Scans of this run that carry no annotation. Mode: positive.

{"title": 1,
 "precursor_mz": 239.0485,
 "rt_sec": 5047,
 "data": [[116.9681,44],[117.9713,13],[125.0960,2],[138.0006,89],[138.9847,8],[156.0111,10],[162.0007,45],[179.0272,100],[179.1172,2],[180.0111,10],[180.9953,58],[182.1541,18],[195.0359,10],[196.0398,44],[196.1697,5],[197.0408,82],[221.1517,2],[221.2017,4],[222.1852,7]]}

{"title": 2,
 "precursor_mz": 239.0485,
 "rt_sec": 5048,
 "data": [[89.0654,2],[99.0534,3],[109.0636,2],[123.1483,4],[125.0471,3],[133.0326,7],[139.1584,2],[151.0758,4],[163.1954,2],[165.1395,5],[178.0777,5],[178.9876,100],[179.8681,5],[181.1708,6],[182.2240,6],[193.2083,6],[195.0544,3],[196.0299,17],[197.0786,47],[203.1351,3],[211.1353,3],[221.1560,50],[222.2457,11]]}

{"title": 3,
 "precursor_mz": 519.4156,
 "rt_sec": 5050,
 "data": [[251.1742,5],[267.1334,5],[289.9888,5],[295.1493,4],[323.3096,5],[335.7769,5],[355.2260,5],[365.4085,6],[421.1414,4],[431.4052,14],[434.1939,16],[435.1638,7],[437.2146,10],[448.7161,5],[457.0785,7],[459.3361,37],[460.2319,9],[461.2762,28],[473.6644,9],[475.4885,5],[477.3933,13],[483.4230,8],[489.6693,4],[496.9069,7],[501.5032,100],[502.4528,12],[503.4189,4],[510.9753,29]]}

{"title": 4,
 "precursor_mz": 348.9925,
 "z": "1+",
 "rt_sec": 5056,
 "data": [[94.9787,73],[271.3163,74],[279.0472,92],[288.9854,100],[294.1688,84]]}

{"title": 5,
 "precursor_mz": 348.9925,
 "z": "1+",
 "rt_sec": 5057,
 "data": [[109.1360,9],[123.0657,9],[150.9924,6],[154.9885,8],[174.1335,10],[179.0698,20],[185.1651,7],[187.1151,15],[191.1818,8],[195.1982,15],[195.8675,5],[201.2451,5],[207.1146,5],[211.1886,5],[261.2052,27],[266.8925,7],[269.0604,8],[279.2337,7],[289.1522,39],[291.0641,34],[303.3108,16],[305.1465,21],[307.3622,31],[311.7689,15],[313.3262,22],[331.2981,100],[332.2660,8],[346.3367,5]]}

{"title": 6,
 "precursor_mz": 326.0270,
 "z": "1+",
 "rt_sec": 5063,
 "data": [[126.0236,2],[148.0002,3],[179.9366,2],[183.0963,3],[185.1323,3],[208.1578,3],[213.8609,4],[222.1145,4],[228.2188,3],[241.1213,6],[242.2562,3],[244.1115,10],[245.3088,2],[251.1133,4],[253.1592,6],[264.3201,3],[266.0402,100],[267.0032,49],[268.1419,3],[279.2042,2],[280.3464,4],[283.0248,5],[284.1732,5],[290.3383,4],[291.2343,4],[307.3223,8],[308.3272,34],[309.2604,10]]}

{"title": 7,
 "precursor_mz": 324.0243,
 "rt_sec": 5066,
 "data": [[138.9664,7],[164.0065,5],[179.0042,4],[180.0312,9],[206.1100,4],[236.1516,6],[236.7610,5],[239.0069,6],[251.0500,4],[254.1102,8],[256.2452,4],[261.2159,4],[262.2122,4],[264.0993,100],[264.9638,72],[266.0178,24],[267.1520,7],[278.1862,8],[279.2021,4],[280.2684,8],[281.1509,8],[283.0495,5],[289.2654,6],[296.2927,5],[301.0506,5],[301.7836,4],[306.2851,57],[307.0340,15]]}

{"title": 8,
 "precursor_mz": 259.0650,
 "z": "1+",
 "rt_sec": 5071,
 "data": [[121.0174,8],[123.0843,20],[135.0621,8],[135.9980,29],[146.9367,12],[153.1176,34],[156.9379,70],[159.0847,37],[163.0316,9],[174.1295,15],[176.8960,9],[181.0572,11],[185.2033,15],[187.0363,10],[189.2153,21],[197.1036,20],[197.9371,19],[199.1581,67],[200.1026,20],[202.0343,12],[214.1914,20],[215.1426,21],[216.1523,16],[217.0321,100],[227.0634,8],[241.1113,67],[242.3056,49],[243.1332,24]]}

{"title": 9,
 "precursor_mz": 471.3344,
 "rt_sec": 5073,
 "data": [[172.1242,22],[223.0859,9],[270.2265,12],[271.3295,25],[309.2854,12],[329.2188,9],[330.2810,24],[331.2843,14],[339.2130,10],[359.0126,12],[372.3430,10],[383.2919,30],[386.1782,28],[387.0450,23],[389.0483,11],[393.3362,11],[397.2411,11],[399.2172,12],[411.2462,55],[413.2224,52],[414.1251,18],[417.4432,9],[429.2610,9],[435.3447,15],[447.4522,9],[453.4635,100],[454.4845,36],[455.7281,10]]}

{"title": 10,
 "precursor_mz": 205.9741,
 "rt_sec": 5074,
 "data": [[167.8613,2],[205.9742,100]]}

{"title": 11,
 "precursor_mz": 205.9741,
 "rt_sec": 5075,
 "data": [[87.9036,16],[123.1555,10],[136.1580,21],[147.8926,10],[148.8898,36],[161.9957,19],[163.1064,5],[164.0324,19],[164.9426,29],[177.1474,11],[179.1538,6],[189.0856,100],[190.1247,12],[202.0858,38]]}

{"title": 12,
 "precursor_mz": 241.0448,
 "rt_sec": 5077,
 "data": [[109.0787,3],[123.0680,3],[135.0284,2],[155.1596,3],[163.1567,3],[180.0930,2],[181.0015,100],[181.9624,68],[182.9174,12],[183.8482,3],[195.2258,8],[197.1176,6],[199.1332,8],[205.1993,18],[213.2563,3],[223.1947,49]]}

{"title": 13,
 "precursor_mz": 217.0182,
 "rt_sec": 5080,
 "data": [[105.0289,11],[109.0828,4],[111.1296,4],[114.0136,3],[121.0147,3],[122.9400,5],[133.0375,9],[134.9742,6],[138.9599,4],[143.0490,4],[146.9317,3],[155.0311,23],[157.1871,81],[158.0599,12],[159.1319,12],[161.0889,19],[173.0947,100],[173.9517,20],[175.1859,15],[182.0349,8],[183.0972,11],[189.1450,11],[199.0324,87],[200.0025,5]]}

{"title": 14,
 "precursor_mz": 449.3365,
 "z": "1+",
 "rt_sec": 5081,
 "data": [[85.0512,9],[99.1004,11],[141.1099,26],[142.1166,32],[143.1272,8],[179.0586,7],[221.1504,5],[225.1749,5],[253.1047,5],[265.2910,5],[289.0861,14],[290.2059,37],[291.1314,31],[295.2696,5],[308.1202,14],[309.2508,13],[317.1354,8],[365.2064,7],[367.2093,7],[388.6845,6],[389.3408,27],[390.3372,9],[391.2895,18],[405.1781,5],[413.2822,10],[431.3666,100],[432.3132,28],[433.1822,6]]}

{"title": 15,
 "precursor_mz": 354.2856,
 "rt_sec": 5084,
 "data": [[103.0471,100],[165.1776,2],[175.0737,44],[225.2074,2],[236.2137,3],[241.0307,3],[266.2762,3],[267.1256,4],[272.0962,4],[292.2856,3],[294.2865,8],[295.1357,8],[296.2681,3],[297.2655,4],[309.3757,2],[310.3325,3],[318.3419,4],[336.3363,35],[337.3716,31],[338.3477,2],[345.3695,2]]}

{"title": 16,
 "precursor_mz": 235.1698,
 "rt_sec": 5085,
 "data": [[81.0951,2],[97.0801,3],[99.0129,3],[105.1184,2],[109.0912,10],[113.1010,3],[125.0927,2],[131.1328,4],[145.1641,2],[151.1966,3],[163.1864,3],[173.1767,4],[176.1208,2],[177.1318,9],[178.0587,5],[179.1385,17],[180.1087,5],[193.0881,100],[193.8411,6],[199.1412,3],[200.1305,5],[207.2271,9],[217.1139,58],[217.9804,13]]}

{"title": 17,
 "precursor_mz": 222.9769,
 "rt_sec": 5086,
 "data": [[83.0953,2],[106.9917,3],[112.9533,5],[116.9835,4],[120.9224,4],[125.1229,3],[127.0282,5],[137.1028,6],[138.1002,4],[141.0062,6],[147.0920,7],[149.0936,8],[151.1822,15],[163.0925,12],[163.9821,5],[177.1286,20],[179.1910,3],[181.1153,19],[181.9968,28],[187.1620,8],[195.1753,5],[204.1511,7],[205.1353,100],[205.9782,4],[207.1320,11]]}

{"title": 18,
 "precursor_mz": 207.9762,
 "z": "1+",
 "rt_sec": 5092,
 "data": [[166.0356,1],[166.0866,5],[190.1221,4],[190.1598,2],[190.8272,1],[196.0091,1],[207.9762,100]]}

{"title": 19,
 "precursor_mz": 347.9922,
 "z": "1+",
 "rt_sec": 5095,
 "data": [[122.9603,27],[132.1003,16],[152.1705,16],[163.1451,40],[187.0376,11],[205.0471,14],[208.0989,19],[223.2038,13],[236.2122,19],[250.2680,36],[263.0920,12],[273.1957,23],[284.1070,21],[285.3419,20],[288.2830,28],[289.3451,47],[290.2390,55],[291.2976,12],[302.0387,36],[304.2229,19],[305.3693,22],[307.1469,28],[310.2983,22],[313.1273,35],[319.3847,17],[320.3358,19],[330.2650,100],[331.2063,65]]}

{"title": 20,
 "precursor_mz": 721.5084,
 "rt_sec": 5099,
 "data": [[236.1255,15],[449.3784,11],[477.4772,12],[491.5300,17],[493.4604,19],[527.8093,13],[537.5167,19],[565.5552,24],[591.5709,19],[595.4597,22],[596.4729,20],[597.7195,12],[605.5616,11],[635.4567,16],[636.4622,39],[637.1885,17],[639.5179,26],[645.5865,14],[647.6774,22],[660.3497,39],[661.5076,52],[663.4977,15],[673.7266,14],[679.4987,12],[686.6173,14],[702.8824,48],[703.7979,100],[704.8250,23]]}

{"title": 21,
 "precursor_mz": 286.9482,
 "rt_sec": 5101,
 "data": [[104.9921,100],[124.9995,3],[133.9014,2],[151.8093,3],[177.0677,38],[187.0168,2],[246.0502,2]]}

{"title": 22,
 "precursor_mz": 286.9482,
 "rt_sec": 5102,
 "data": [[97.0659,3],[105.0166,100],[133.0295,4],[171.0022,8],[177.0760,14],[179.1355,3],[187.1234,2],[189.0919,7],[197.2098,6],[201.1538,2],[203.0288,3],[205.0518,12],[216.9880,6],[227.2040,6],[229.0016,14],[241.1143,6],[243.2378,7],[244.1448,5],[244.9460,12],[246.0501,5],[251.2873,4],[255.1162,3],[269.1382,35],[270.1691,7]]}

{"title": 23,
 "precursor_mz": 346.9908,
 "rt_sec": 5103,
 "data": [[85.0643,6],[101.0502,5],[139.0327,7],[167.0039,6],[175.0993,10],[179.9863,5],[184.1602,7],[186.9896,24],[189.1099,8],[203.0725,6],[207.1444,6],[217.1043,6],[226.0835,6],[237.2065,5],[247.9692,7],[262.0148,8],[264.9156,11],[269.0888,9],[283.2822,5],[285.1003,7],[287.0490,10],[289.2604,7],[304.1309,7],[305.1267,15],[306.1190,13],[312.2255,7],[329.2782,100],[330.2661,12]]}

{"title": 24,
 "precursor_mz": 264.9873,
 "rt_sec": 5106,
 "data": [[97.1011,2],[109.1012,2],[221.9930,5],[222.9773,100],[223.9785,76],[224.9793,21],[247.2426,7],[264.9876,86]]}

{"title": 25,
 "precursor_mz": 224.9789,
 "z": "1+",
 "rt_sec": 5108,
 "data": [[109.0813,9],[111.0932,10],[115.0704,5],[121.1648,8],[139.0802,6],[141.0739,4],[142.0876,3],[142.9569,3],[150.1574,3],[151.1323,10],[154.1171,3],[155.0858,7],[161.2012,3],[162.9586,3],[164.0849,6],[165.1472,21],[166.0363,4],[167.1788,4],[168.0970,8],[169.0433,4],[179.1113,34],[180.8998,3],[182.1591,8],[183.0766,15],[183.9503,12],[197.0301,9],[207.1449,100],[208.1998,20]]}

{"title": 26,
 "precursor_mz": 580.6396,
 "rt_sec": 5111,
 "data": [[227.2301,3],[312.3304,4],[324.3690,18],[325.3398,7],[338.2771,3],[425.3347,3],[492.9473,6],[494.8202,5],[495.6605,6],[498.2923,4],[499.0659,5],[504.3827,3],[520.6116,16],[521.4838,20],[522.4003,12],[523.4382,4],[543.9286,5],[544.7262,8],[545.4761,9],[546.4682,3],[562.6731,100],[563.6465,59],[564.4977,6],[571.9149,6]]}

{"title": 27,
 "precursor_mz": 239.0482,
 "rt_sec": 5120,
 "data": [[116.9680,25],[117.9714,10],[133.0862,2],[138.0006,65],[138.9848,5],[139.1123,2],[156.0112,8],[162.0006,34],[164.1439,2],[179.0272,100],[180.0108,6],[180.9953,46],[182.1543,11],[195.0368,9],[196.0398,35],[196.1695,3],[197.0410,73],[221.2023,6],[222.1865,5]]}

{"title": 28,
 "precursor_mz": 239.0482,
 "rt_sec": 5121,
 "data": [[89.0484,3],[123.1080,5],[124.0565,4],[125.0962,4],[133.0879,12],[138.1032,2],[140.9908,3],[151.1714,3],[177.0412,5],[179.0113,100],[179.9877,6],[181.1198,5],[182.1895,9],[193.2253,4],[195.1840,3],[196.1003,17],[197.0845,41],[203.2107,4],[221.2437,42],[222.2765,8]]}

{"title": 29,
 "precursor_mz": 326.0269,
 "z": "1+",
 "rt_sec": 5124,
 "data": [[123.0039,3],[153.0198,3],[176.2196,3],[178.0889,2],[182.9707,5],[220.1815,4],[222.0735,3],[226.2324,2],[238.2743,6],[244.2193,3],[245.0873,4],[248.1846,2],[251.0403,4],[252.2100,5],[264.2618,2],[265.9704,100],[267.0315,53],[268.9769,2],[273.3416,2],[280.1944,4],[281.3153,2],[284.0396,9],[291.1912,3],[298.1032,2],[307.3636,19],[308.2613,38],[309.2057,13]]}

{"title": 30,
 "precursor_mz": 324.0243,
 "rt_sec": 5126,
 "data": [[99.0919,3],[123.0264,4],[135.1261,4],[147.0181,4],[180.0239,11],[181.1855,6],[190.0815,4],[224.2604,4],[234.1617,3],[235.9907,6],[237.2884,4],[260.2213,5],[261.1910,5],[263.9441,100],[265.0469,63],[266.0198,21],[267.0930,8],[268.3076,4],[278.3046,5],[282.2145,9],[283.1329,4],[289.7034,6],[293.2146,4],[296.1791,9],[305.3233,22],[306.2171,52],[307.1613,21],[314.7385,3]]}

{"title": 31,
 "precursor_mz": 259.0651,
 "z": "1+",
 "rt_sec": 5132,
 "data": [[97.0363,4],[98.0606,6],[126.1468,16],[133.1659,7],[145.0246,13],[156.9479,30],[165.2001,6],[170.2081,5],[171.2221,8],[173.1064,7],[175.1811,9],[175.9803,4],[181.1205,16],[187.0546,4],[189.1078,16],[199.1468,52],[201.1113,12],[203.1655,21],[215.0919,13],[215.9785,13],[217.0293,100],[223.1704,18],[224.1661,9],[227.1709,7],[232.1068,12],[241.0433,56],[242.1772,43],[244.0203,10]]}

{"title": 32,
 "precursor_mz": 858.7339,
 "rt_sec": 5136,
 "data": [[183.9952,100],[184.9492,3],[186.1288,3],[226.1656,5],[506.5414,4],[521.4868,5],[574.0616,5],[575.9388,5],[594.5665,5],[601.8314,8],[602.6953,5],[603.9223,4],[615.0326,3],[654.0731,3],[702.1486,5],[744.5845,3],[770.9796,3],[772.7483,4],[773.9921,4],[776.6931,5],[784.8452,5],[798.6412,27],[800.4271,5],[801.0579,3],[813.0526,4],[839.8653,4],[841.1915,18],[841.9559,4]]}

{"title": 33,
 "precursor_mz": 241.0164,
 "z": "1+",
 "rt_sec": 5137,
 "data": [[139.1372,2],[180.0554,2],[181.0000,100],[181.9359,64],[183.0773,9],[195.1509,5],[197.0950,4],[199.1578,8],[205.2177,7],[222.2194,2],[223.1770,51],[224.2163,6]]}

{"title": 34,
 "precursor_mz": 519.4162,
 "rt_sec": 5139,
 "data": [[123.1136,6],[223.1923,8],[255.1199,5],[283.1514,11],[301.1308,8],[306.9627,5],[311.3258,9],[333.9233,5],[343.0092,5],[367.2621,6],[379.4225,5],[403.4219,6],[407.3388,6],[415.3411,11],[431.3486,9],[434.2850,8],[435.1362,11],[445.4115,10],[459.3615,27],[461.1848,27],[462.1775,12],[475.9818,14],[477.7932,5],[489.4797,7],[501.5114,100],[502.4677,23],[503.4262,5],[510.8558,14]]}

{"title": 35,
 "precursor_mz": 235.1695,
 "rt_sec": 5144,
 "data": [[120.9765,6],[151.1241,5],[152.9005,2],[167.1236,4],[175.2271,10],[177.1258,10],[179.0942,22],[187.2265,5],[191.1473,7],[192.1361,2],[193.0681,100],[194.0380,7],[199.1826,4],[217.1275,50],[218.1148,10],[218.8951,4]]}

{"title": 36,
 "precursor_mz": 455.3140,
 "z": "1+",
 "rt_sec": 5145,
 "data": [[193.1769,10],[209.0396,8],[213.1686,9],[215.0605,7],[247.1234,7],[268.9029,7],[315.2355,16],[323.2571,8],[325.1862,14],[329.2488,28],[339.3693,11],[348.7798,7],[367.3323,12],[370.0661,16],[371.2528,30],[373.0988,37],[381.2475,16],[395.2527,44],[396.3423,17],[397.2101,33],[402.4710,8],[411.3446,13],[412.3369,11],[419.3153,15],[437.3691,100],[438.4239,29],[446.1181,10],[446.9980,14]]}

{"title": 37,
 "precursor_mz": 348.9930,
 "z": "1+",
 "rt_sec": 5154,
 "data": [[105.0448,6],[147.0557,15],[149.1227,13],[166.9347,5],[177.2166,9],[195.1083,7],[225.2095,7],[229.2730,6],[233.0481,10],[247.2701,7],[259.2708,5],[260.2078,6],[265.2706,11],[267.0156,16],[273.1620,5],[288.2908,14],[289.2383,11],[290.1581,7],[293.3636,6],[295.3043,7],[302.2632,6],[303.3112,20],[307.0703,27],[321.2879,13],[330.3824,6],[331.2233,100],[332.2316,15],[340.3686,13]]}

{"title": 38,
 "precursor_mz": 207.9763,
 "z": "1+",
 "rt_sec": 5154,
 "data": [[98.0962,1],[108.9964,1],[134.0112,1],[147.1717,1],[148.1115,1],[149.9114,1],[151.1228,2],[166.0869,4],[166.1242,2],[179.1555,1],[182.9241,1],[190.1229,3],[207.9764,100]]}

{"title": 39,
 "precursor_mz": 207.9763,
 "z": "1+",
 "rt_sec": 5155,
 "data": [[69.9713,16],[116.0940,22],[123.9084,19],[126.0798,15],[138.0147,7],[145.1898,11],[148.1293,64],[149.0929,16],[152.1183,12],[164.2050,4],[190.1397,100],[191.0982,26],[192.0667,12]]}

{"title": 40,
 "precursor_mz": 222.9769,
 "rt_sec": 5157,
 "data": [[85.1136,8],[121.1438,6],[123.0767,6],[125.0405,6],[126.0764,9],[131.0091,4],[135.1541,6],[137.0526,6],[140.0832,3],[145.0982,5],[147.1292,9],[151.1662,7],[155.1766,4],[163.1006,22],[164.1891,3],[165.1455,12],[166.1841,6],[167.2058,3],[177.1337,24],[178.2154,3],[179.1747,3],[180.1604,3],[182.0926,22],[187.1909,2],[205.2298,100],[206.1206,12],[207.0869,7],[209.0884,6]]}

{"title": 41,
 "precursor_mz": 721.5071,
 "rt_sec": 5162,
 "data": [[184.2361,11],[341.2512,9],[347.4208,11],[397.3508,9],[401.3165,15],[409.1019,11],[477.2057,9],[529.3588,10],[533.5369,12],[535.1664,9],[549.4981,15],[575.3801,15],[595.5944,12],[609.4642,13],[615.0970,17],[634.4215,11],[636.7885,23],[639.3716,35],[640.1910,12],[660.4658,13],[661.4767,38],[662.3605,19],[663.6677,32],[672.5897,12],[678.6984,16],[684.5813,12],[703.6552,100],[704.5619,13]]}

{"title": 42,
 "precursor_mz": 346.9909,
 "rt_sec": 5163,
 "data": [[127.0942,6],[166.0276,7],[171.1089,10],[187.0401,6],[189.0509,5],[203.1817,10],[207.1225,7],[213.1096,6],[217.1874,8],[221.2606,7],[227.0525,7],[235.2475,13],[237.1892,8],[241.2303,16],[249.2208,5],[252.1891,7],[260.2147,6],[265.0408,19],[265.7802,5],[280.1131,7],[285.1664,15],[287.1584,30],[289.1555,9],[290.1989,7],[305.1813,37],[329.2469,100],[330.0413,22],[345.3080,14]]}

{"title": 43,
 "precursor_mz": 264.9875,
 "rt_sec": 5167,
 "data": [[97.1009,2],[109.1011,2],[221.9932,4],[222.9771,100],[223.9783,71],[224.9791,22],[247.2427,6],[264.9874,78]]}

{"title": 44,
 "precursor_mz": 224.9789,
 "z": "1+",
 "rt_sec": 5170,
 "data": [[109.0863,3],[111.1030,3],[123.1547,5],[124.0643,8],[137.1789,4],[141.0549,5],[149.0648,3],[151.1859,7],[153.9533,2],[154.9554,2],[165.0820,20],[166.0568,2],[167.1071,10],[168.1319,12],[169.1078,11],[177.1592,2],[179.1351,14],[180.1087,7],[182.2137,9],[183.1002,11],[184.0779,14],[194.1328,5],[197.1356,9],[207.1441,100],[208.1784,28]]}

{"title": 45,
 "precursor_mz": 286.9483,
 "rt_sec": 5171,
 "data": [[104.9922,100],[110.1473,3],[119.0484,2],[122.8765,2],[153.0784,2],[158.1859,2],[160.9765,4],[177.0678,39],[205.0437,4],[239.9862,2]]}

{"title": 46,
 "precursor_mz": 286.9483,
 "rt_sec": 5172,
 "data": [[104.8992,100],[109.1078,5],[129.0800,5],[135.0559,12],[137.0673,5],[147.0751,7],[155.0716,6],[161.1321,7],[177.0376,24],[181.1262,12],[183.0051,6],[189.0577,4],[199.0149,7],[201.0924,5],[205.1064,38],[205.9906,6],[217.0929,4],[223.0847,5],[227.0901,20],[228.8067,20],[231.1437,4],[241.3018,8],[244.0186,8],[245.0906,22],[251.2138,7],[259.2369,11],[269.1679,54],[270.1032,11]]}

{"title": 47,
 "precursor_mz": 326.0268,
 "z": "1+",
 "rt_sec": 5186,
 "data": [[139.9982,3],[151.1115,3],[182.1077,4],[183.1055,3],[193.0685,2],[222.9821,2],[233.2908,4],[238.2201,2],[243.0951,2],[244.0261,5],[254.2052,5],[264.2375,2],[266.0706,100],[267.0116,48],[268.1219,7],[280.2676,7],[281.1796,3],[283.1678,3],[284.2385,5],[307.3036,13],[308.2893,70],[309.2846,19]]}

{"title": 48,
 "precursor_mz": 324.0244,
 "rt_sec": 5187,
 "data": [[138.0694,5],[143.0565,3],[169.9966,5],[178.0687,4],[179.0927,9],[180.0320,14],[205.0627,3],[208.1436,3],[209.1228,6],[212.2410,5],[219.2106,6],[239.1057,10],[243.0912,9],[246.2210,3],[249.1836,5],[262.3212,4],[264.0056,100],[265.0923,87],[266.0876,30],[267.2535,3],[277.2208,6],[279.3099,3],[280.1058,5],[282.1259,17],[289.2616,4],[296.1359,8],[306.2585,69],[307.2718,31]]}

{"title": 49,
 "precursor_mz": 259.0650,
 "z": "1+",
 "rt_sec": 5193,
 "data": [[83.0014,5],[90.0162,12],[94.9537,5],[143.0971,10],[150.1635,14],[151.0109,7],[152.1183,7],[156.9354,27],[165.1407,21],[175.1339,4],[177.1765,3],[177.9402,3],[185.1318,13],[197.1824,3],[199.2198,18],[203.1967,12],[213.2218,24],[215.2330,22],[217.1421,63],[225.2773,20],[227.0482,3],[231.2325,5],[241.1574,100],[242.0648,42]]}

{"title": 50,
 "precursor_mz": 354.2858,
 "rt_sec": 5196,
 "data": [[102.9840,100],[175.1192,59],[181.9634,2],[183.0331,3],[191.0531,3],[211.0224,4],[267.1026,3],[268.9667,4],[278.1867,2],[284.3519,2],[285.1063,2],[287.1811,3],[293.1782,3],[294.1893,6],[295.1233,5],[296.0365,6],[310.2019,3],[311.0844,2],[313.0949,4],[319.2941,3],[326.2337,3],[336.2475,43],[337.3241,38],[338.4013,3]]}

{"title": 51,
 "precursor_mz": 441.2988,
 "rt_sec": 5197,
 "data": [[197.2369,7],[212.2600,8],[213.1385,16],[223.0327,8],[239.1419,8],[279.1393,8],[282.2208,13],[283.2868,24],[287.2517,17],[291.1693,8],[299.2956,11],[309.3390,14],[311.2222,20],[315.2563,30],[325.1877,14],[342.2181,9],[353.3538,19],[357.2031,20],[359.3313,20],[367.3683,13],[371.3307,11],[381.3098,60],[382.2433,9],[383.2122,39],[397.2227,9],[399.2665,8],[423.4149,100],[424.4099,46]]}

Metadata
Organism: Homo sapiens
Mass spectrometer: LTQ Orbitrap Velos
Study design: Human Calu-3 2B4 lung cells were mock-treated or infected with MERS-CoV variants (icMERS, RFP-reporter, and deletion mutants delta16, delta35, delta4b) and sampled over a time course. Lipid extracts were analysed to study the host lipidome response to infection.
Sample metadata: method: lipidomics, positive mode; treatment: icMERS-CoV infection; material: Calu-3 2B4 cells; time: 18 hours
Data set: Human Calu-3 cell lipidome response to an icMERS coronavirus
